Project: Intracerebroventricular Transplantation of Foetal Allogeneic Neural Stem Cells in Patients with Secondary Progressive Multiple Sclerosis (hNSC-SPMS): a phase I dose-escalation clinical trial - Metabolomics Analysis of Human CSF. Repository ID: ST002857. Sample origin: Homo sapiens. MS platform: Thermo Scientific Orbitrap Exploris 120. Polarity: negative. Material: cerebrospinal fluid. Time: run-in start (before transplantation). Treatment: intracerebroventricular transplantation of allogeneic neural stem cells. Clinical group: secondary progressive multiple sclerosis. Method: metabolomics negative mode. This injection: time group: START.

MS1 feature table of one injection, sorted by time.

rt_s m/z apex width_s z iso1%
138 366.1638 1.6e5 3 - -
138 662.0559 1.2e6 1 1 44
138 628.1467 7.4e5 2 - -
138 463.0589 6.2e5 3 1 45
138 595.1196 6.0e5 2 1 54
138 487.0169 5.8e5 2 - -
138 312.1722 3.5e5 10 - -
138 943.1845 3.1e5 4 1 94
138 586.9870 2.6e5 1 - -
138 399.2753 2.5e5 1 - -
138 391.0194 2.4e5 2 - -
138 418.3441 2.3e5 4 - -
138 392.3174 1.9e5 4 - -
138 953.1221 1.7e5 2 1 81
138 127.8973 1.6e5 5 - -
138 201.9061 1.6e5 5 - -
138 253.2173 1.5e5 4 - -
138 513.0388 1.2e5 4 - -
139 730.1423 5.6e5 4 1 63
139 659.0273 2.7e5 1 - -
139 930.1328 2.5e5 5 - -
139 713.0140 2.3e5 1 - -
139 135.0425 1.1e5 5 - -
139 521.2196 9.5e4 5 - -
139 419.0508 1.3e6 1 - -
139 248.0799 4.4e5 9 - -
139 377.0389 3.1e5 1 - -
139 156.9123 1.3e5 5 - -
139 377.2997 1.3e5 1 - -
139 397.2543 1.3e5 4 - -
139 381.1952 1.2e5 3 - -
139 526.2029 1.1e5 4 - -
139 734.1147 8.9e4 2 - -
139 443.1957 8.8e4 4 - -
139 269.2122 7.3e5 2 1 15
139 669.1206 7.2e5 2 1 63
139 705.0971 4.9e5 3 1 56
139 243.0356 3.8e5 2 - -
139 283.0495 2.4e5 2 - -
139 242.0422 2.2e5 2 - -
139 732.1161 2.1e5 2 - -
139 896.1546 2.1e5 4 - -
139 408.2689 1.9e5 6 - -
139 298.1564 1.3e5 6 - -
139 307.2004 1.3e5 2 - -
139 284.2676 1.1e5 4 - -
139 403.3247 9.6e4 4 - -
139 114.9345 1.2e6 2 - -
139 197.1547 2.8e5 2 - -
139 426.1873 2.4e5 7 - -
139 932.1311 2.0e5 4 1 55
139 94.9808 1.8e5 7 - -
139 426.3224 1.7e5 2 - -
139 147.9465 1.5e5 6 - -
139 256.2363 1.4e5 5 - -
139 402.2779 9.3e4 2 - -
139 157.0871 7.2e4 4 - -
140 445.0847 9.4e5 2 - -
140 526.0910 7.5e5 1 1 38
140 221.1547 3.9e5 2 - -
140 503.0657 2.4e5 1 - -
140 253.0754 2.0e5 1 - -
140 805.1047 1.1e5 5 - -
140 333.1380 2.5e5 2 - -
140 653.0474 1.4e5 2 - -
140 655.0451 1.3e5 2 - -
140 535.4022 1.3e5 4 - -
140 277.0334 1.3e5 5 - -
140 129.0557 1.2e5 5 - -
140 527.0209 1.2e5 2 - -
140 897.1522 1.0e5 4 - -
140 95.9523 8.5e4 4 - -
140 366.2686 7.6e5 6 - -
140 561.0180 2.5e5 1 - -
140 329.2883 2.0e5 5 - -
140 293.1792 1.7e5 6 - -
140 525.0411 1.6e5 1 - -
140 355.2492 1.5e5 2 - -
140 103.0037 1.0e5 4 - -
141 509.0644 1.4e6 1 1 24
141 333.2284 1.1e6 1 - -
141 65.0145 5.2e5 4 - -
141 512.0389 3.7e5 1 - -
141 563.2486 1.1e5 6 - -
141 785.0541 8.4e4 2 - -
141 411.2337 7.4e4 4 - -
141 571.1116 7.4e4 2 - -
141 507.0309 8.7e5 1 - -
141 436.0410 7.9e5 1 - -
141 357.0134 4.8e5 3 - -
141 807.1353 3.2e5 3 - -
141 171.8318 9.4e4 3 - -
141 537.3837 8.9e4 4 - -
141 413.0154 8.4e5 1 - -
141 377.0390 5.2e5 1 - -
141 439.0688 4.0e5 3 - -
141 313.0422 1.7e5 1 - -
141 455.0483 1.5e5 3 - -
141 171.1027 1.2e5 3 - -
141 118.9695 9.4e4 4 - -
